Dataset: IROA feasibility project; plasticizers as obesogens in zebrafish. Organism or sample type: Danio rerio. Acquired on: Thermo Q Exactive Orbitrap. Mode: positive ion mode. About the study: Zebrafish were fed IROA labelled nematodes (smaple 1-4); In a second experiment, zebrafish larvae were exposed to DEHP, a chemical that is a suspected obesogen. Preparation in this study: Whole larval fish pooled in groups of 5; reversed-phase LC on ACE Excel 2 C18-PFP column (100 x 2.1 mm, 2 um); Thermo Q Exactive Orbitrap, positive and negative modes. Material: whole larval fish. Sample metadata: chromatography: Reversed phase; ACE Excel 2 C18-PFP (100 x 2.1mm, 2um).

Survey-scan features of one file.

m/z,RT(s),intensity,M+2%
139.087,270,4.3e4,-
79.520,272,9.9e4,-
97.008,272,4.6e4,-
90.977,272,1.1e5,-
118.942,272,4.1e4,-
81.014,274,5.5e4,-
157.973,276,1.0e5,-
90.977,280,9.9e4,-
105.003,283,6.4e4,-
79.520,284,9.6e4,-
126.998,288,5.5e4,-
140.996,289,3.9e4,-
146.029,290,5.9e4,-
160.973,292,4.8e4,-
88.076,295,8.8e4,-
138.986,296,9.0e4,-
99.003,297,8.3e4,-
161.969,298,1.0e5,-
100.112,298,6.2e4,-
114.971,298,5.0e4,-
145.000,299,5.5e4,-
204.123,299,1.2e5,-
90.977,299,1.0e5,-
190.002,300,5.3e4,-
143.054,302,4.0e4,-
134.987,302,3.8e4,-
89.034,305,1.3e5,-
116.966,306,1.6e5,-
125.003,309,5.9e4,-
90.977,310,1.0e5,-
166.986,310,8.1e4,-
120.981,313,1.8e5,-
200.972,315,6.8e4,-
236.077,318,1.0e5,-
276.070,318,1.0e5,-
90.977,318,9.9e4,-
106.992,318,6.1e4,-
155.527,318,3.9e4,-
167.034,318,9.6e4,-
176.040,319,2.4e5,-
189.123,319,5.3e4,-
255.093,319,4.8e4,-
164.532,319,1.6e5,-
163.965,321,4.6e4,-
79.520,326,8.8e4,-
89.035,334,1.2e5,-
81.014,334,5.6e4,-
82.537,335,9.3e4,-
147.112,337,4.3e4,-
186.980,337,9.8e4,-
174.052,337,4.3e4,-
107.033,340,4.4e4,-
184.985,341,2.4e5,-
79.520,342,9.4e4,-
81.014,343,6.2e4,-
126.027,344,5.4e4,-
156.042,344,3.1e5,-
183.988,345,8.4e4,-
180.990,345,9.0e4,-
151.035,346,1.8e5,-
129.052,346,4.0e4,-
83.022,348,2.7e5,-
83.536,348,5.4e4,-
90.977,350,1.1e5,-
211.002,350,6.5e4,-
83.037,350,5.3e4,-
90.502,351,4.7e4,-
82.022,352,4.2e4,-
82.022,354,4.3e4,-
83.022,354,2.2e5,-
228.133,355,5.7e4,-
134.045,356,1.4e5,-
83.536,356,7.1e4,-
70.514,357,3.9e4,-
83.037,359,6.9e4,-
224.127,361,5.9e4,-
189.123,361,1.6e5,-
164.994,361,6.3e4,-
208.628,361,3.8e4,-
208.047,362,2.0e5,-
209.054,362,7.6e4,-
83.022,362,1.5e5,-
210.062,362,4.4e4,-
77.999,363,4.5e4,-
115.039,363,4.2e4,-
83.536,365,7.7e4,-
87.004,365,3.9e4,-
90.504,365,6.3e4,-
82.022,365,5.6e4,-
252.108,365,5.1e4,-
157.083,365,3.0e5,-
163.026,365,6.9e4,-
307.043,366,8.3e4,-
138.043,366,6.3e4,-
174.534,366,5.4e4,-
258.480,366,1.6e5,-
83.037,366,6.2e4,-
83.536,367,9.0e4,-
223.802,369,3.9e4,-
163.997,369,3.8e4,-
131.974,370,7.0e4,-
77.999,370,6.1e4,-
183.062,371,1.9e5,-
129.536,371,1.0e5,-
318.052,371,9.1e4,-
124.076,371,7.3e4,-
125.060,371,1.9e5,-
143.070,371,7.7e4,-
161.081,371,5.9e4,-
103.039,371,3.8e4,-
70.514,371,3.8e4,-
239.103,373,1.5e5,-
99.014,373,1.1e5,-
271.153,373,7.0e4,-
96.526,373,4.1e4,-
306.081,374,1.2e5,-
85.076,374,7.6e4,-
90.504,374,6.4e4,-
122.547,374,4.4e4,-
83.037,375,7.0e4,-
90.550,375,5.7e4,-
89.507,375,1.0e5,-
190.993,375,6.7e4,-
82.022,375,6.4e4,-
88.039,376,4.5e4,-
102.055,376,9.0e4,-
129.066,376,8.6e4,-
87.092,376,6.3e4,-
100.529,376,5.7e4,-
75.055,376,5.6e4,-
76.039,376,4.7e4,-
131.081,376,2.8e5,-
141.071,376,4.9e4,-
265.650,376,4.4e4,-
85.076,376,1.2e5,-
108.536,376,6.6e4,-
133.097,376,3.9e4,-
125.097,377,2.4e5,-
155.080,377,2.3e5,-
109.074,377,2.1e5,-
194.088,377,1.8e5,-
137.069,377,1.7e5,-
149.059,377,9.3e4,-
256.057,377,8.7e4,-
131.049,377,7.7e4,-
113.069,377,7.7e4,-
188.068,377,7.6e4,-
170.100,377,6.2e4,-
103.054,377,6.0e4,-
167.083,377,5.6e4,-
97.074,377,3.9e4,-
214.646,377,3.8e4,-
143.039,377,1.3e5,-
173.103,377,1.1e5,-
84.081,377,6.9e4,-
246.144,377,4.0e4,-
138.091,377,5.7e4,-
99.526,377,3.9e4,-
174.110,377,1.6e5,-
111.541,377,4.9e4,-
79.520,377,9.5e4,-
108.518,377,5.8e4,-
224.041,378,7.9e4,-
162.002,378,5.2e4,-
77.999,378,7.0e4,-
191.138,379,5.8e4,-
83.037,379,6.8e4,-
161.003,379,6.0e4,-
173.078,379,4.0e4,-
118.123,380,1.9e5,-
253.118,380,5.0e4,-
108.081,380,5.0e4,-
90.503,381,7.1e4,-
275.074,382,1.8e5,-
87.004,382,4.9e4,-
77.999,382,6.5e4,-
253.093,382,4.0e4,-
73.532,382,4.3e4,-
228.133,383,6.9e4,-
119.001,383,8.2e4,-
268.104,384,2.8e5,-
77.999,384,6.4e4,-
290.085,384,6.1e4,-
323.069,385,5.1e4,-
113.060,385,2.1e5,-
135.041,386,3.8e4,-
252.075,386,7.7e4,-
90.550,387,5.9e4,-
216.133,387,4.5e4,-
90.521,387,9.5e4,-
83.037,388,6.9e4,-
152.128,388,4.1e4,-
115.039,388,3.9e4,-
77.999,389,7.1e4,-
135.101,389,5.7e4,-
244.645,389,5.4e4,-
116.546,389,5.2e4,-
90.507,389,4.1e4,-
219.134,389,3.8e4,-
370.245,390,6.1e4,-
241.104,390,5.1e4,-
70.514,390,4.4e4,-
185.626,390,2.9e5,-
287.076,390,5.3e4,-
219.125,391,2.6e5,-
123.080,391,1.6e5,-
212.110,391,1.2e5,-
189.123,391,4.3e4,-
239.103,392,1.3e5,-
112.050,392,1.1e5,-
313.515,392,6.7e4,-
220.647,393,7.6e4,-
228.133,393,6.9e4,-
267.133,393,4.1e4,-
241.104,393,3.9e4,-
150.091,394,4.9e4,-
73.532,394,4.5e4,-
83.037,394,8.4e4,-
140.107,395,1.2e5,-
90.548,396,8.2e4,-
77.999,396,7.2e4,-
207.639,396,6.8e4,-
287.076,396,5.8e4,-
128.125,397,4.3e4,-
112.050,397,9.2e4,-
271.081,397,4.1e4,-
220.118,397,1.2e5,-
119.551,397,7.0e4,-
110.044,397,6.1e4,-
201.043,397,1.1e5,-
159.112,397,1.1e5,-
98.536,397,8.0e4,-
90.521,397,7.0e4,-
228.133,397,5.5e4,-
118.030,397,4.9e4,-
139.562,397,4.4e4,-
145.070,397,3.8e4,-
124.087,398,1.5e5,-
182.052,398,1.1e5,-
216.099,398,6.2e4,-
197.078,398,4.5e4,-
170.544,398,2.0e5,-
265.078,398,9.8e4,-
115.075,398,8.3e4,-
117.055,398,7.3e4,-
243.097,398,6.8e4,-
246.144,398,4.5e4,-
133.086,399,4.2e4,-
212.149,399,2.0e5,-
126.044,399,1.0e5,-
166.122,399,8.1e4,-
279.075,399,6.8e4,-
317.182,399,3.9e4,-
226.164,399,3.9e4,-
134.045,400,2.9e5,-
179.128,400,7.8e4,-
124.037,400,5.4e4,-
222.644,400,1.4e5,-
232.128,400,2.7e5,-
224.110,400,1.2e5,-
83.037,400,7.9e4,-
339.191,401,1.3e5,-
210.062,401,8.7e4,-
299.082,402,6.9e4,-
128.118,402,4.7e4,-
243.125,403,8.9e4,-
77.999,403,7.0e4,-
90.550,403,6.9e4,-
70.514,403,4.5e4,-
90.055,403,2.4e5,-
250.093,403,6.5e4,-
291.083,403,4.9e4,-
122.547,404,2.6e5,-
218.138,404,7.4e4,-
316.671,404,4.0e4,-
247.167,404,1.1e5,-
171.065,404,5.2e4,-
100.076,404,4.8e4,-
189.076,405,5.2e4,-
112.050,405,4.6e4,-
97.515,405,1.4e5,-
234.123,405,9.7e4,11
83.536,406,1.0e5,-
243.125,407,1.0e5,-
283.086,407,2.1e5,-
152.107,407,4.4e4,-
99.014,408,1.3e5,-
159.065,408,7.8e4,-
255.157,408,3.9e4,-
186.149,409,5.4e4,-
90.550,409,7.5e4,-
260.160,409,6.1e4,-
247.120,409,4.1e4,-
240.105,409,1.8e5,-
117.091,409,4.3e4,-
116.546,409,4.0e4,-
89.060,409,3.9e4,-
189.123,410,1.4e5,-
180.159,410,8.0e4,-
83.037,410,7.9e4,-
152.128,410,6.8e4,-
201.073,410,6.5e4,-
165.113,411,7.8e4,-
187.094,411,5.5e4,-
90.548,412,8.6e4,-
170.118,412,7.7e4,-
238.057,412,4.0e4,-
211.094,412,7.7e4,-
296.843,412,7.3e4,-
228.133,412,4.0e4,-
274.140,413,1.8e5,-
90.503,413,8.5e4,-
266.121,413,8.1e4,-
180.102,413,4.1e4,-
124.112,413,1.0e5,-
77.999,413,7.4e4,-
83.037,413,7.2e4,-
232.128,413,2.4e5,-
224.110,413,1.1e5,-
219.711,414,5.4e4,-
89.507,414,1.7e5,-
129.055,414,1.4e5,-
70.514,414,4.9e4,-
125.031,414,4.4e4,-
122.528,414,3.8e4,-
508.776,415,4.1e4,-
210.112,415,1.5e5,-
83.037,416,7.7e4,-
237.084,416,5.6e4,-
183.099,417,8.3e4,-
168.042,417,8.7e4,-
143.106,417,6.3e4,-
260.074,417,2.2e5,-
179.551,417,4.2e4,-
295.129,417,1.1e5,-
83.037,418,7.1e4,-
90.507,418,4.5e4,-
166.086,418,4.7e4,-
556.154,418,4.1e4,-
252.105,419,7.1e4,-
89.507,419,1.7e5,-
260.124,419,1.5e5,-
83.037,420,7.3e4,-
181.072,420,5.4e4,-
261.143,420,4.5e4,-
188.040,420,3.0e5,-
296.098,420,2.2e5,-
176.531,420,1.5e5,-
318.079,420,1.1e5,-
224.127,420,6.4e4,-
173.129,421,7.4e4,-
168.065,421,1.0e5,-
77.999,422,6.6e4,-
134.036,422,1.3e5,-
90.503,422,8.8e4,-
90.550,422,5.9e4,-
111.044,423,1.6e5,-
129.055,423,1.4e5,-
122.528,423,1.3e5,-
101.060,423,8.1e4,-
147.065,423,4.7e4,-
134.045,423,2.2e5,-
237.123,423,6.8e4,-
70.514,423,4.9e4,-
256.174,424,2.6e5,-
284.205,424,9.2e4,-
139.052,424,8.9e4,-
130.065,424,4.6e4,-
83.037,425,6.9e4,-
135.044,425,4.2e4,-
126.039,425,1.1e5,-
77.999,425,6.5e4,-
168.102,425,4.5e4,-
208.133,425,1.2e5,-
114.531,425,7.6e4,-
123.536,425,7.0e4,-
153.052,425,3.9e4,-
223.108,426,2.0e5,-
109.022,426,7.1e4,-
156.966,426,6.8e4,-
172.618,426,4.8e4,-
83.037,426,7.6e4,-
70.514,427,5.7e4,-
82.022,428,1.2e5,-
83.037,429,6.9e4,-
77.999,429,6.9e4,-
185.128,429,4.9e4,-
90.507,429,6.6e4,-
96.526,429,4.8e4,-
180.138,429,4.6e4,-
229.154,430,5.4e4,-
184.096,431,2.4e5,-
359.196,431,4.5e4,-
77.999,431,6.0e4,-
275.109,431,4.6e4,-
70.514,431,5.5e4,-
74.060,432,1.1e5,-
212.206,432,6.8e4,-
173.030,432,5.7e4,-
141.807,432,6.0e4,-
